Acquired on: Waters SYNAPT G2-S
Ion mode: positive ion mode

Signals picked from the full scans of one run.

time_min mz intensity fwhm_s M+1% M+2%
4.08 144.384 7.8e2 19 - -
4.10 238.093 1.2e3 12 - -
4.10 144.374 1.0e3 8 - -
4.10 144.397 8.9e2 11 - -
4.10 144.418 8.0e2 7 - -
4.10 220.083 7.6e2 11 - -
4.10 144.345 6.9e2 9 - -
4.10 256.049 6.6e2 13 - -
4.10 184.109 5.4e2 10 - -
4.10 162.023 5.2e2 13 - -
4.10 237.055 5.2e2 10 - -
4.10 198.076 4.9e2 11 - -
4.12 227.070 6.5e2 13 - -
4.12 140.038 5.8e2 6 - -
4.12 182.081 5.5e2 11 - -
4.12 144.340 5.2e2 13 - -
4.12 144.426 5.1e2 19 - -
4.12 275.092 5.0e2 9 - -
4.14 452.154 9.8e2 13 - -
4.14 254.150 8.9e2 8 - -
4.14 527.048 8.7e2 8 - -
4.14 136.062 8.6e2 9 - -
4.14 107.049 8.1e2 14 - -
4.14 128.071 7.3e2 15 - -
4.14 179.070 7.0e2 10 - -
4.14 416.263 6.8e2 5 - -
4.14 173.132 6.6e2 6 - -
4.14 174.113 5.7e2 9 - -
4.14 176.107 5.1e2 8 - -
4.14 259.096 5.1e2 10 - -
4.14 168.067 5.0e2 7 - -
4.15 241.086 1.8e3 9 - -
4.15 137.060 1.3e3 10 - -
4.15 380.133 1.1e3 11 - -
4.15 210.113 9.3e2 8 - -
4.15 242.101 9.3e2 9 - -
4.15 178.087 6.8e2 12 - -
4.15 175.087 6.7e2 7 - -
4.15 364.140 6.1e2 8 - -
4.15 149.060 5.8e2 14 - -
